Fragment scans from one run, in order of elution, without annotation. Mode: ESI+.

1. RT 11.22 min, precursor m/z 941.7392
941.739 ... 100; 939.725 ... 43; 938.761 ... 21; 870.722 ... 17; 226.943 ... 17; 938.718 ... 16; 871.700 ... 11; 937.721 ... 11; 659.494 ... 10; 872.727 ... 10; 393.230 ... 9; 393.254 ... 9; 687.516 ... 9; 874.700 ... 9; 395.277 ... 9; 367.250 ... 8; 874.665 ... 8; 613.488 ... 7; 869.674 ... 6; 657.458 ... 6; 335.250 ... 6; 771.604 ... 6

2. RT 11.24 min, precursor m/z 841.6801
841.685 ... 100; 226.950 ... 25; 839.661 ... 17; 615.484 ... 13; 585.442 ... 11; 587.465 ... 9; 293.185 ... 8; 769.632 ... 8; 613.471 ... 8; 293.211 ... 7; 291.192 ... 6; 267.105 ... 6; 319.214 ... 6; 838.646 ... 6; 771.631 ... 6; 838.684 ... 5; 321.234 ... 5; 599.502 ... 5; 559.418 ... 5; 239.237 ... 5; 772.612 ... 4; 297.160 ... 4

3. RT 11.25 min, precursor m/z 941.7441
941.746 ... 100; 939.735 ... 47; 226.951 ... 29; 938.708 ... 21; 870.711 ... 14; 938.759 ... 14; 869.724 ... 12; 937.697 ... 10; 659.483 ... 9; 367.241 ... 8; 396.283 ... 7; 393.261 ... 7; 395.261 ... 6; 771.612 ... 6; 873.723 ... 6; 685.479 ... 6; 687.504 ... 6; 687.473 ... 5; 301.209 ... 5; 377.203 ... 5; 430.900 ... 5; 937.637 ... 5

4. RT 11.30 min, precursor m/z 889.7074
889.713 ... 100; 887.700 ... 53; 367.252 ... 18; 887.601 ... 13; 365.217 ... 12; 886.662 ... 11; 633.486 ... 10; 661.505 ... 9; 886.711 ... 9; 351.257 ... 8; 611.479 ... 7; 367.202 ... 7; 885.751 ... 6; 659.465 ... 6; 885.668 ... 6; 717.567 ... 5; 886.823 ... 5; 823.624 ... 5; 319.217 ... 5; 317.172 ... 5; 368.239 ... 5; 645.539 ... 4

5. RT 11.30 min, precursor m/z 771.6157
771.613 ... 100; 226.950 ... 92; 195.099 ... 26; 158.970 ... 25; 489.335 ... 15; 515.354 ... 15; 599.498 ... 14; 769.594 ... 14; 362.935 ... 13; 263.160 ... 13; 223.137 ... 12; 227.951 ... 11; 467.360 ... 10; 515.406 ... 10; 600.522 ... 10; 549.489 ... 9; 123.120 ... 9; 173.122 ... 9; 226.881 ... 9; 95.089 ... 8; 294.945 ... 8; 516.373 ... 8

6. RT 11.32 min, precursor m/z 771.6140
226.952 ... 100; 771.615 ... 84; 158.965 ... 34; 195.100 ... 25; 769.599 ... 16; 769.546 ... 15; 109.098 ... 11; 489.349 ... 11; 467.378 ... 10; 362.907 ... 10; 543.429 ... 9; 516.372 ... 9; 430.914 ... 8; 461.325 ... 8; 263.159 ... 8; 294.946 ... 7; 184.075 ... 7; 522.445 ... 7; 515.335 ... 7; 600.502 ... 6; 633.546 ... 6; 193.088 ... 6

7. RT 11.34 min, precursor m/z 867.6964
867.700 ... 100; 319.221 ... 21; 613.477 ... 12; 291.192 ... 8; 349.229 ... 8; 321.238 ... 7; 585.437 ... 7; 549.482 ... 6; 611.465 ... 6; 641.501 ... 6; 639.487 ... 6; 613.428 ... 6; 865.653 ... 5; 615.494 ... 5; 293.209 ... 5; 320.225 ... 5; 796.646 ... 4; 587.448 ... 4; 226.945 ... 4; 586.457 ... 4; 614.473 ... 4; 321.183 ... 4

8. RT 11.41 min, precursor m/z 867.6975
867.702 ... 100; 319.224 ... 13; 293.211 ... 8; 613.473 ... 8; 291.189 ... 7; 226.950 ... 6; 585.430 ... 6; 585.449 ... 6; 611.463 ... 5; 865.666 ... 5; 320.236 ... 4; 797.625 ... 4; 614.490 ... 4; 585.397 ... 4; 349.216 ... 4; 321.235 ... 4; 569.439 ... 4; 796.643 ... 3; 377.262 ... 3; 549.475 ... 3; 864.621 ... 3; 571.461 ... 3

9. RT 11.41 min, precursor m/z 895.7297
895.729 ... 100; 893.716 ... 61; 613.472 ... 14; 293.211 ... 12; 319.224 ... 12; 611.456 ... 10; 291.170 ... 9; 639.484 ... 8; 321.238 ... 8; 351.249 ... 8; 612.459 ... 7; 226.947 ... 7; 361.200 ... 7; 893.586 ... 7; 827.710 ... 6; 640.490 ... 6; 614.448 ... 6; 827.595 ... 6; 614.512 ... 6; 349.240 ... 6; 831.626 ... 6; 586.466 ... 6

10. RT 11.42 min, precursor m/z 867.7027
867.702 ... 100; 319.220 ... 16; 291.193 ... 13; 585.446 ... 10; 293.204 ... 8; 613.485 ... 7; 613.438 ... 7; 797.624 ... 7; 226.948 ... 6; 587.456 ... 6; 865.665 ... 6; 641.492 ... 5; 611.461 ... 5; 612.467 ... 5; 349.233 ... 4; 321.229 ... 4; 586.462 ... 3; 801.606 ... 3; 347.242 ... 3; 799.628 ... 3; 615.468 ... 3; 615.515 ... 3

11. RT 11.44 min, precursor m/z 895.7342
895.735 ... 100; 893.715 ... 46; 893.623 ... 14; 319.228 ... 8; 319.190 ... 8; 613.461 ... 7; 639.490 ... 7; 614.462 ... 7; 759.604 ... 6; 321.241 ... 6; 825.635 ... 6; 323.217 ... 6; 615.435 ... 6; 613.501 ... 6; 226.951 ... 6; 639.449 ... 6; 321.201 ... 5; 641.455 ... 5; 297.157 ... 5; 613.401 ... 5; 349.232 ... 5; 611.433 ... 5

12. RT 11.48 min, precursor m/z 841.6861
841.690 ... 100; 226.952 ... 33; 839.669 ... 23; 291.192 ... 12; 293.205 ... 11; 319.222 ... 11; 585.435 ... 8; 771.624 ... 8; 362.924 ... 7; 587.433 ... 6; 158.966 ... 6; 586.454 ... 6; 321.242 ... 6; 615.478 ... 6; 559.428 ... 6; 349.271 ... 5; 614.472 ... 5; 837.640 ... 5; 838.668 ... 4; 770.638 ... 4; 523.482 ... 4; 149.135 ... 4

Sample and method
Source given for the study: animalia
Instrument: maXis
Preparation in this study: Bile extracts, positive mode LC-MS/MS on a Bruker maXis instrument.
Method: positive mode LC-MS/MS, maXis
Material: bile
Title: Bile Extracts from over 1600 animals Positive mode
